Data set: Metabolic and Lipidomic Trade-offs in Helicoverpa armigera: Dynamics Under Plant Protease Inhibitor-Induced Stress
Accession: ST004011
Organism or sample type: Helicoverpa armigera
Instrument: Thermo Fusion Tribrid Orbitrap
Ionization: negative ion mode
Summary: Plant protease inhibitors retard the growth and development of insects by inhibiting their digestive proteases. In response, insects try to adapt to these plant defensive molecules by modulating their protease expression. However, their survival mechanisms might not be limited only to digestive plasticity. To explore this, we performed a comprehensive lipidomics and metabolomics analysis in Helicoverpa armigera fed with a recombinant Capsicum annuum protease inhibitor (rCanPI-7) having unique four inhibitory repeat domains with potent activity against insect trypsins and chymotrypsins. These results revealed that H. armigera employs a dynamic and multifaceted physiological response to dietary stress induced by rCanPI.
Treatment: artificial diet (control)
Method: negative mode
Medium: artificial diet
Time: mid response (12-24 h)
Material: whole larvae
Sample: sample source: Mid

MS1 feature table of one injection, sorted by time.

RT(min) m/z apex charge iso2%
10.08 951.5228 2.4e4 1 -
10.08 669.4515 2.0e4 1 -
10.08 551.4937 1.2e4 - -
10.08 830.5926 1.2e4 - -
10.08 1037.4818 1.2e4 - -
10.08 756.4349 1.1e4 - -
10.08 1059.4726 9.5e3 - -
10.08 566.4793 9.1e3 - -
10.11 675.5326 6.0e4 1 -
10.11 881.4785 5.5e4 1 -
10.11 687.4443 5.3e4 - -
10.11 846.5876 2.8e4 1 -
10.11 749.5454 2.6e4 1 -
10.11 731.5199 1.9e4 - -
10.11 900.5618 1.8e4 1 -
10.11 609.4287 1.4e4 - -
10.11 961.6051 1.1e4 - -
10.11 799.5062 1.1e4 - -
10.11 1019.5099 1.0e4 - -
10.11 763.4543 9.3e3 - -
10.14 633.4992 4.9e4 1 -
10.14 1191.7717 4.4e4 1 28
10.14 754.4651 3.8e4 1 -
10.14 577.5111 3.1e4 - -
10.14 679.5163 2.9e4 1 -
10.14 949.4656 2.8e4 1 -
10.14 889.5306 2.6e4 1 -
10.14 811.5141 2.3e4 1 -
10.14 528.4642 1.9e4 - -
10.14 378.9188 1.1e4 - -
10.14 890.4401 1.1e4 - -
10.14 446.9063 1.1e4 - -
10.14 662.4627 9.7e3 - -
10.17 781.4474 7.5e4 - -
10.17 829.5332 6.2e4 1 16
10.17 995.5099 6.1e4 1 20
10.17 1063.4974 3.7e4 1 -
10.17 635.4428 3.3e4 1 -
10.17 757.5378 2.9e4 - -
10.17 897.5209 2.7e4 1 -
10.17 880.5335 2.4e4 1 -
10.17 839.5066 2.4e4 1 -
10.17 742.5032 2.1e4 - -
10.17 703.4311 2.0e4 - -
10.17 1131.4851 1.9e4 - -
10.17 578.4599 1.6e4 - -
10.17 437.3252 1.6e4 - -
10.17 622.5059 1.6e4 - -
10.17 965.5083 1.5e4 - -
10.17 917.4934 1.3e4 - -
10.17 787.5635 1.3e4 - -
10.17 751.5160 1.1e4 - -
10.17 715.4231 1.1e4 - -
10.17 948.5205 1.1e4 - -
10.17 826.4870 9.6e3 - -
10.20 849.4346 3.3e4 1 -
10.20 597.3838 1.7e4 - -
10.20 689.5137 1.6e4 1 -
10.20 792.4803 1.4e4 - -
10.20 886.5541 1.2e4 - -
10.20 907.4942 1.1e4 - -
10.20 750.5109 1.0e4 - -
10.20 701.5482 9.2e3 - -
10.23 742.5399 7.4e4 1 -
10.23 756.5197 5.0e4 1 -
10.23 588.8982 3.2e4 - -
10.23 854.5181 3.1e4 - -
10.23 768.5209 2.9e4 1 -
10.23 442.8944 1.8e4 - -
10.23 917.4221 1.8e4 1 -
10.23 839.4062 9.6e3 - -
10.23 900.4762 9.5e3 - -
10.23 310.9312 9.3e3 - -
10.26 910.5050 9.1e4 1 14
10.26 452.9232 7.9e4 - -
10.26 384.9356 7.6e4 - -
10.26 248.9606 5.6e4 - -
10.26 852.5019 4.7e4 1 -
10.26 525.4533 4.5e4 1 -
10.26 520.9108 4.5e4 - -
10.26 978.4919 4.4e4 1 -
10.26 720.4989 3.7e4 1 -
10.26 645.4541 3.4e4 - -
10.26 597.4750 3.2e4 1 -
10.26 647.4784 3.2e4 - -
10.26 782.4511 2.9e4 - -
10.26 554.4784 2.5e4 - -
10.26 764.5005 2.5e4 - -
10.26 755.4317 2.3e4 - -
10.26 870.5512 2.3e4 1 -
10.26 688.4475 1.8e4 - -
10.26 810.5293 1.8e4 - -
10.26 374.9068 1.7e4 - -
10.26 840.5408 1.6e4 - -
10.26 510.8818 1.4e4 - -
10.26 578.8679 1.2e4 - -
10.26 922.5038 1.1e4 - -
10.26 677.4149 1.1e4 - -
10.26 894.5161 9.6e3 - -
10.29 721.5524 8.7e4 1 -
